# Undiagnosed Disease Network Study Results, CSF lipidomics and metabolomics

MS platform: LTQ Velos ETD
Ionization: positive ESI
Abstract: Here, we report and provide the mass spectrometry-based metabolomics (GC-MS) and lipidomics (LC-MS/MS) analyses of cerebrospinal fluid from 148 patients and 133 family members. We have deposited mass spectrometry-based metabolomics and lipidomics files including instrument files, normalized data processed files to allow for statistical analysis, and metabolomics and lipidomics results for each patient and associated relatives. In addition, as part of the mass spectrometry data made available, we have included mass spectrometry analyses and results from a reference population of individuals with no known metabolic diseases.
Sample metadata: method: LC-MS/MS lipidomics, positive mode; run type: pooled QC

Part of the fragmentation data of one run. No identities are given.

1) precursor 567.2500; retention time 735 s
#ProductMz Height
272.1641 55
335.1668 49
336.1589 79
337.1463 77
455.0881 54
509.3339 70
510.2067 485
511.1436 999

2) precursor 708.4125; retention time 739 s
#ProductMz Height
453.3688 81
610.5680 86
612.5301 62
621.4142 999
622.3936 732
648.5300 84
651.0643 46
663.9865 73
673.2728 79
688.3505 75
690.6465 192
691.5801 346

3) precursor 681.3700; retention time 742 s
#ProductMz Height
397.3659 46
570.0278 51
596.1643 132
596.8195 66
612.5395 58
621.4157 467
622.4537 999
623.5748 56
636.8244 50
648.4656 91
663.2867 188
664.4199 78
672.9071 134

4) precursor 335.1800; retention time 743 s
#ProductMz Height
193.1365 56
213.1236 80
215.1751 42
223.0868 202
243.1593 331
271.1584 428
277.0767 75
279.0780 999
281.0887 67
317.2883 88

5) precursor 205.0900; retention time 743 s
#ProductMz Height
92.0734 161
102.0427 176
141.0701 299
142.0788 297
163.0945 251
169.0748 257
187.0303 999
205.0900 414

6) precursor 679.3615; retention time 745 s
#ProductMz Height
325.1432 41
360.8147 60
374.2070 41
441.2040 47
457.1073 67
473.2629 104
515.1613 50
619.2967 75
621.2910 161
633.3798 84
646.5742 46
661.3583 385
662.3394 999
662.9949 148
669.8391 46

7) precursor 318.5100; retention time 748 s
#ProductMz Height
106.1328 561
108.1388 287
126.1621 389
141.9976 819
156.1290 833
234.0648 312
296.6925 269
299.3212 261
300.3012 999

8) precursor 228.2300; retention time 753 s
#ProductMz Height
71.9893 74
73.9504 79
88.0746 610
99.0501 59
109.1240 52
114.0825 49
115.0215 72
116.1086 142
121.1553 48
123.1673 97
127.0521 69
155.1912 61
160.0999 51
164.1449 43
168.0759 276
169.1927 70
172.1480 125
182.1153 147
186.1851 159
187.0553 73
192.2173 114
193.2191 829
194.1473 53
209.1473 59
210.2331 986
211.2066 999
214.2570 47

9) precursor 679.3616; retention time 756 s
#ProductMz Height
413.0470 40
421.1984 131
473.3014 73
550.9399 46
593.5735 84
594.3057 111
618.9966 164
621.1023 393
641.8048 53
642.5464 41
643.3492 68
660.6863 97
661.5201 407
662.4493 999

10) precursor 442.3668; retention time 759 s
#ProductMz Height
137.0594 41
219.2219 193
257.0932 198
270.2437 66
311.0664 55
313.0531 994
321.1626 47
329.2288 50
357.1543 420
358.0483 112
368.4065 370
369.2453 999
382.1823 414
383.2278 100
384.3175 250
385.2234 191
407.4250 46
424.2245 635
425.2397 595
433.6635 53

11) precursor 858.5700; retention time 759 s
#ProductMz Height
284.0490 73
539.1174 77
540.2711 92
616.2634 125
640.4993 136
670.2314 94
710.4390 127
715.6931 127
720.3482 101
721.2958 428
740.3363 118
741.2838 82
742.2805 136
772.5613 195
773.4505 999
774.2526 469
775.7917 359
776.6901 153
781.6837 277
789.3824 122
795.4512 217
798.2248 419
799.0587 188
800.0405 576
800.7573 522
802.6310 114
813.6198 96
814.9781 215
820.5110 84
821.8556 125
822.6152 392
823.8552 157
825.4644 122
828.5563 135
839.9330 116
841.4101 125

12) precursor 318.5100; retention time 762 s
#ProductMz Height
79.0393 322
124.1456 398
159.2092 472
165.1718 503
186.1888 234
191.2401 905
204.1109 252
232.0869 233
259.0216 856
259.9387 643
271.3103 999
290.8074 367
300.2698 812
301.0368 450

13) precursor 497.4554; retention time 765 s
#ProductMz Height
178.1616 220
196.0863 147
197.2111 81
269.0919 64
283.3036 93
287.3300 97
297.2467 287
311.2899 220
315.2734 173
353.9581 129
355.7599 96
358.2499 155
363.1965 94
409.2838 73
412.8894 247
423.2882 163
424.2851 93
435.3251 133
436.5276 162
437.4333 645
438.4212 156
439.3663 285
440.2513 181
441.4071 84
452.9000 157
455.3682 89
457.8528 212
459.4544 78
462.0725 277
465.4988 201
468.4414 139
471.3453 75
479.4213 399
480.4589 999
488.5136 124
491.7270 103

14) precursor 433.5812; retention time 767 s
#ProductMz Height
133.1117 194
401.4945 999

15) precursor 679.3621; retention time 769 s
#ProductMz Height
536.3461 52
563.0918 51
594.2495 131
595.0204 44
597.3851 45
604.9483 41
619.2640 121
621.1899 376
623.4283 60
643.2529 85
661.3146 560
662.3971 999

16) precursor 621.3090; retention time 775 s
#ProductMz Height
377.0734 44
509.1690 151
565.2221 999
621.3030 732

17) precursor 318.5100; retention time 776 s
#ProductMz Height
77.0590 64
90.1209 63
94.0546 125
105.0996 62
108.0924 206
111.1201 999
124.1153 62
126.1573 121
160.1238 62
165.1907 60
166.1782 85
173.1364 57
203.1187 54
244.2054 96
263.1766 44
275.2525 75
281.8551 141
315.7174 49

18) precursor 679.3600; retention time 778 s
#ProductMz Height
488.4590 45
563.0436 43
594.2831 204
597.1587 76
619.2827 179
620.0685 41
621.3098 201
643.1475 81
661.4305 415
662.4638 999

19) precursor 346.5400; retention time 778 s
#ProductMz Height
343.7462 999

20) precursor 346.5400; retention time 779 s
#ProductMz Height
112.1294 54
123.1224 58
212.1337 47
217.2126 117
234.1168 59
235.1467 63
250.1855 47
260.9204 62
264.0936 64
272.2377 44
286.2143 52
287.1525 113
290.2839 86
291.1112 999
298.0844 56
304.9307 126
310.1826 76
310.9164 79
314.2551 46
328.1946 280
329.1838 204

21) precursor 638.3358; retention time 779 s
#ProductMz Height
393.0865 92
394.0898 76
525.1793 79
526.1837 273
581.2451 120
582.2446 999

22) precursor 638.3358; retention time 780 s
#ProductMz Height
553.2833 99
578.1780 64
580.0088 58
581.1440 170
582.2122 999
620.3482 73
621.2536 135
629.7563 98

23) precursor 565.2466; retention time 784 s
#ProductMz Height
453.1429 63
509.1956 999
535.2495 104
547.4518 58

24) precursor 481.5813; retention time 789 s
#ProductMz Height
120.0631 46
121.0918 257
181.1196 999
449.5321 868

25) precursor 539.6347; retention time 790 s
#ProductMz Height
91.8715 414
98.8788 434
232.0496 493
255.8837 411
325.1080 429
360.2286 492
437.1090 628
481.2162 999
485.5297 476
494.6834 461
537.1123 489

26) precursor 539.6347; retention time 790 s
#ProductMz Height
253.0639 110
256.3187 198
257.2530 71
272.8737 91
283.2615 151
297.2132 97
329.0833 173
371.1954 99
381.3763 108
383.3790 118
401.1700 72
411.3430 75
419.1100 74
425.2708 83
436.7280 74
449.4205 72
451.1881 105
454.0225 226
455.1135 554
479.3005 443
480.2718 692
481.3376 999
482.4206 167
483.2653 83
484.4589 86
493.4442 265
494.7079 110
497.4019 336
502.8279 225
503.4794 109
504.0855 95
507.3640 132
521.4577 875
522.2870 505
523.1089 218
533.8152 164

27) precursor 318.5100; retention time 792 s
#ProductMz Height
106.0927 187
108.1460 999
134.1578 347
136.1724 169
159.2054 697
232.9408 271
238.2805 294
249.8755 198
259.1258 617
261.0150 422
270.1370 304
272.3323 518
273.9470 221
286.3559 476
290.0333 334

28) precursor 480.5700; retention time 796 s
#ProductMz Height
120.0424 47
121.0635 226
180.1372 58
181.0927 877
420.4649 453
421.7964 44
448.4871 999
462.3504 83
463.2750 45

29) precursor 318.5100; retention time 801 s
#ProductMz Height
82.0934 257
95.1085 999
108.0881 107
159.1824 176
191.1029 167
198.2380 90
206.2552 82
233.1727 123
236.1803 133
242.9395 63
258.1309 225
263.1023 92
271.3332 91
273.8694 81
277.7758 100
284.1075 82
286.0983 105
288.3060 82
291.1826 120
300.0208 323
301.1129 369

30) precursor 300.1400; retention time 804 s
#ProductMz Height
73.0566 43
114.1529 127
128.9532 82
168.2173 119
172.0029 52
174.1841 110
198.9030 56
210.2453 57
212.1881 108
215.2633 274
223.0081 54
225.2539 64
232.0949 64
240.0727 470
240.9610 80
242.2209 131
252.2845 51
254.0513 92
256.1197 87
258.3223 83
259.0850 59
272.0925 90
282.2206 780
283.2522 999
285.2293 50

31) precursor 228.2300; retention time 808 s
#ProductMz Height
69.0995 124
86.0151 56
102.1077 188
111.1413 40
123.1111 51
129.1218 60
140.1358 70
149.1053 47
151.9810 78
153.1842 42
163.0967 73
166.1798 71
168.1685 192
169.0521 139
171.0044 70
175.1904 495
182.1099 88
186.1509 58
187.1090 110
193.1678 584
210.1081 433
211.1563 999

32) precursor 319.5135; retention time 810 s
#ProductMz Height
95.1171 63
263.0568 999
264.0974 58
301.1750 86

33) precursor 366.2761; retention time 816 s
#ProductMz Height
89.0512 58
120.9996 999
211.1372 294
229.1925 167

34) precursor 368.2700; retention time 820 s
#ProductMz Height
91.0119 245
106.0860 63
123.0383 999
322.3106 94

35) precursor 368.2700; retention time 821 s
#ProductMz Height
90.9847 63
120.9524 47
123.0238 999
211.1672 333
229.1528 197

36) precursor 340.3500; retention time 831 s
#ProductMz Height
241.2592 41
255.2512 40
304.3265 534
305.3198 280
322.2726 999
323.3058 546

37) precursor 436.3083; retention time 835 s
#ProductMz Height
376.2884 999
394.2993 141
436.3094 839

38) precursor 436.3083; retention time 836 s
#ProductMz Height
376.2570 999
436.3018 860

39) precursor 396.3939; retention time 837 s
#ProductMz Height
105.9412 115
129.0547 180
140.9338 98
157.9906 208
160.0058 429
169.0322 174
172.0062 901
174.0220 344
175.9345 100
176.0005 175
177.8517 106
186.0219 999
188.0378 196
197.0636 114
199.8343 111
200.0374 640
211.0788 142
214.0529 379
242.0842 269
256.1014 223
283.8583 104
284.1331 175
298.1479 366
298.2518 431
312.1648 175
360.3106 705
378.3206 785

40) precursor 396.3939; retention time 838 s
#ProductMz Height
129.0805 96
172.0497 318
174.0488 150
186.1386 295
187.9802 85
200.1109 145
214.1093 216
228.2025 226
242.0535 457
256.0986 114
258.2328 192
267.2293 106
270.1619 192
281.0648 148
284.2248 341
285.2987 119
295.2945 107
296.3159 162
297.2421 91
298.1894 999
299.1715 148
311.0255 143
312.2758 280
323.1434 113
336.3117 88
337.1198 135
338.2639 255
339.0283 128
340.1915 244
352.2807 111
354.4103 260
360.2911 664
361.2737 280
376.2050 101
378.3883 568
379.3107 426
